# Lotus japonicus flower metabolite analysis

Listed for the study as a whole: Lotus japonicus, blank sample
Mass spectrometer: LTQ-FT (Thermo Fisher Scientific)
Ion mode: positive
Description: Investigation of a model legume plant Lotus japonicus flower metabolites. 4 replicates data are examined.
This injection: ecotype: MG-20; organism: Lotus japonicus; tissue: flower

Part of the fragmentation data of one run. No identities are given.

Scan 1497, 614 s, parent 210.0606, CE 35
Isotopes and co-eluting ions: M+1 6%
192.921 999
175.035 96
193.998 42

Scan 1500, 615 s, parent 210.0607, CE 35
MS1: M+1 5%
192.885 999
174.944 95
193.931 41

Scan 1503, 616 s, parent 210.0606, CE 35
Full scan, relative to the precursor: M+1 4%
192.947 999
174.992 96
193.993 36

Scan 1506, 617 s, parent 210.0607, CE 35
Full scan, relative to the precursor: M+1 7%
192.929 999
175.052 98
194.057 42

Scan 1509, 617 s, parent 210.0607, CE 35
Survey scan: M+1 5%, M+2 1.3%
192.914 999
175.014 96
194.023 39

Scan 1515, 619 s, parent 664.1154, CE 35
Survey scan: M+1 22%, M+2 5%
524.013 999
542.003 943
525.064 147
543.092 133
232.106 61
428.095 43

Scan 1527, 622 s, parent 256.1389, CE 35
238.944 999
163.081 27
195.080 22

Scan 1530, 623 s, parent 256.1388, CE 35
238.962 999
162.950 29
240.030 25

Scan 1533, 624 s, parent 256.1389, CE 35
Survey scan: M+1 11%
238.929 999
194.957 22
162.913 22

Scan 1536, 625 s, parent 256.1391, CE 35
238.905 999
163.001 22

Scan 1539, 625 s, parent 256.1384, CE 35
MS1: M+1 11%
238.934 999
195.042 27

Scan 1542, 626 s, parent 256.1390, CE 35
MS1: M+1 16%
238.893 999
194.977 36
237.193 29

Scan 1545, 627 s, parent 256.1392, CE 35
238.954 999
155.195 34
195.072 34
237.106 29
163.004 23
154.147 20

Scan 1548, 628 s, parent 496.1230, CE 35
322.116 999
367.052 776
193.128 245
368.166 107
323.138 91
407.121 35
176.169 34
478.026 21

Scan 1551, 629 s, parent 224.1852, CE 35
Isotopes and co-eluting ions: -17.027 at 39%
207.115 999
178.147 25
208.123 23

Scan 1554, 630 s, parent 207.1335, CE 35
162.037 999
151.096 152
188.062 105
133.177 85
145.087 58
89.067 44
159.991 23
163.038 22

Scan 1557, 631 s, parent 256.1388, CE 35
238.915 999
155.108 81

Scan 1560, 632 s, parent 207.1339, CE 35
162.071 999
151.082 150
133.032 85
188.019 83
145.073 47
89.076 43
163.150 27
160.085 22

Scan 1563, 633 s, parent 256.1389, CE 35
238.921 999
155.117 72

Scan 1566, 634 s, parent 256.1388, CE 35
238.932 999
155.157 65

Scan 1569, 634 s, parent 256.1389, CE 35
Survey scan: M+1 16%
238.932 999
155.177 66

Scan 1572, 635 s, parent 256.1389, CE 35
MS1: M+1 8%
238.943 999
155.201 43

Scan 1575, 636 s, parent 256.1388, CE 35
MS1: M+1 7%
238.890 999
155.116 42

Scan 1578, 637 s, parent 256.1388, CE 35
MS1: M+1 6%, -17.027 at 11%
238.937 999
155.192 44

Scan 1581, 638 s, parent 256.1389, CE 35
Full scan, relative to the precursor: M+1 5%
238.937 999
155.162 29

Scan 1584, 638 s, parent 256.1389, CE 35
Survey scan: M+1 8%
238.917 999
155.123 30

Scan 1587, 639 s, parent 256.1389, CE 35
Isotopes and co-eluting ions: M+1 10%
238.947 999
155.089 25

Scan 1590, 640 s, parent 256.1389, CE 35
238.925 999
155.180 22

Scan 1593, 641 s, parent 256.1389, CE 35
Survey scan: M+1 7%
238.957 999

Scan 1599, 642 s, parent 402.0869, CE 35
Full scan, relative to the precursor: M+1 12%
358.187 999
367.002 752
210.137 465
205.025 370
349.145 347
342.207 319
366.333 271
384.946 164
222.751 154
241.186 104
192.938 101
316.043 95
384.065 84
330.946 61
169.015 53
253.261 49
175.063 48
383.242 44
144.921 40
382.261 31
304.155 31
340.026 25
297.272 21
314.090 21

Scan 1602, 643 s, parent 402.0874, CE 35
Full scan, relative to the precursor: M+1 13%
358.090 999
366.818 883
210.168 496
342.211 359
205.048 306
349.018 214
222.809 176
384.961 129
365.903 117
384.096 71
315.996 71
241.262 58
192.964 57
175.110 47
169.040 41
314.120 37
386.996 34
359.072 34
383.277 30
253.205 27
288.096 26
270.264 23
303.239 23

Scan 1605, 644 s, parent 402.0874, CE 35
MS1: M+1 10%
358.112 999
366.746 900
210.124 554
205.079 400
342.161 294
349.009 214
366.064 130
222.835 112
385.034 100
383.878 92
192.963 73
175.136 65
241.072 59
386.159 58
330.321 49
316.117 45
306.118 45
222.223 43
196.105 43
357.032 41
169.206 32
358.984 32
269.248 27
145.016 25
187.055 25
314.074 25
270.324 24
382.293 23

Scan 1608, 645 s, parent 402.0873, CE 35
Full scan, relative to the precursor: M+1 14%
358.120 999
366.756 775
342.055 428
209.946 381
205.092 279
349.046 187
385.031 89
384.327 71
241.038 67
366.057 66
316.049 59
192.917 56
175.087 49
313.998 47
331.141 44
382.949 40
222.920 32
169.155 30
282.156 25

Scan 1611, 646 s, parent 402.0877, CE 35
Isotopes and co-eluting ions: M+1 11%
358.107 999
366.831 482
342.186 383
210.040 324
205.086 235
366.213 158
349.035 102
384.938 93
384.175 83
316.272 68
222.757 61
192.930 54
241.150 47
314.176 36
383.459 34
186.954 28
270.202 26
145.150 24
174.988 23
358.936 23
386.110 22
331.028 21

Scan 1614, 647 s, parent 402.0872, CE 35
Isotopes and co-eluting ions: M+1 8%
358.148 999
210.011 344
342.104 337
205.052 201
241.107 108
349.030 103
385.242 81
316.216 66
384.225 55
192.922 48
174.979 44
169.116 40
187.193 32
222.752 26
330.759 25
386.081 24
357.027 22

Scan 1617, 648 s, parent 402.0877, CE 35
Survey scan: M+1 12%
358.152 999
366.863 585
342.071 318
210.121 243
205.067 161
365.925 104
316.122 80
349.042 77
384.036 72
384.903 70
241.106 70
192.914 68
330.310 46
169.154 46
382.862 39
340.853 29
359.140 28
313.790 28
175.062 27
386.172 25

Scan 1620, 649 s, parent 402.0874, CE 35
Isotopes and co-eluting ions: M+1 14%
358.213 999
366.879 682
342.084 460
205.094 306
210.133 255
385.146 131
366.012 108
316.128 89
348.990 73
384.099 63
314.056 52
193.114 48
223.091 40
359.193 38
169.078 38
382.950 34
282.165 28
175.023 27
195.894 24
241.176 22

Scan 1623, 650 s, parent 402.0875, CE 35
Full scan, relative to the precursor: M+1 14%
358.169 999
342.178 482
366.863 476
210.057 235
205.065 212
366.166 93
384.663 89
241.215 72
316.162 69
385.400 39
314.035 37
222.874 36
349.096 35
383.184 30
240.198 27
175.184 22
382.403 20

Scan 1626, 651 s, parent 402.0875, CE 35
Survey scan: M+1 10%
358.109 999
366.792 565
342.057 464
205.020 265
210.164 197
316.022 100
384.885 88
348.954 80
241.167 59
384.029 49
383.094 41
175.177 38
282.000 30
381.007 27
359.172 23
365.425 23
215.075 22
169.179 22
274.240 21
286.967 20

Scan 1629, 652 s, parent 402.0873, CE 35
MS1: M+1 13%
358.153 999
366.691 621
342.102 298
204.981 271
209.957 168
385.043 143
384.072 96
348.899 56
241.152 56
315.997 51
192.988 32
175.035 31
382.382 29
386.436 26
226.217 26
222.895 25
383.151 25
304.913 24
359.193 21
361.122 20

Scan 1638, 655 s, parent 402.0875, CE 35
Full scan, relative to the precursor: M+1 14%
358.178 999
366.657 498
342.112 324
205.054 264
210.064 198
385.031 197
383.958 139
382.934 111
241.038 91
327.091 57
360.968 55
386.108 47
316.252 43
192.904 42
355.759 42
305.283 38
354.912 38
314.158 36
321.149 35
145.093 33
359.407 33
340.023 29
175.007 29
304.258 29
169.164 27
298.841 26
362.122 24
340.980 22

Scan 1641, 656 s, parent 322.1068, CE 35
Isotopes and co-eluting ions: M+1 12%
193.038 999
176.131 126
158.035 67
304.090 59
194.157 56
233.041 45
175.101 31

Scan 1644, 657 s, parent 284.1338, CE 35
105.096 999
180.096 330
239.118 136
122.042 94
151.116 64
249.078 58
198.049 24

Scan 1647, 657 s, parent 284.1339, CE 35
105.116 999
180.143 333
87.047 248
266.960 205
239.138 146
266.119 121
122.151 72
151.172 67
249.004 54
150.125 49
265.050 28
238.216 24
198.129 20

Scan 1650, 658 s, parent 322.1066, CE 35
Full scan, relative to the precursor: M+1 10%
193.027 999
176.177 125
194.113 64
304.143 62
158.059 61
233.093 53
175.170 41

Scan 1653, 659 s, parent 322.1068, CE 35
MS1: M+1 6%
193.076 999
176.124 113
158.146 72
304.100 66
194.128 60
233.114 45
175.069 32

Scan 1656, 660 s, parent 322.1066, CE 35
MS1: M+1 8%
193.055 999
176.076 135
194.187 70
158.001 68
304.111 61
233.121 51
175.150 34

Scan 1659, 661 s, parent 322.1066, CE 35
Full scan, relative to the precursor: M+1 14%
193.051 999
176.034 132
194.131 76
158.071 68
233.103 52
304.230 52
175.022 31

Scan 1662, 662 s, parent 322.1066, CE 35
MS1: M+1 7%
193.037 999
176.118 124
158.109 74
194.129 63
304.137 53
233.130 48
175.088 35

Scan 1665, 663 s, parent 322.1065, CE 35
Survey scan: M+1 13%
193.092 999
176.109 132
304.157 71
194.189 68
158.071 61
233.019 53
175.072 29

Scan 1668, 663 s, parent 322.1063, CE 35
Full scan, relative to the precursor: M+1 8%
193.079 999
176.126 125
158.064 75
194.076 68
304.133 61
233.045 40
175.043 29
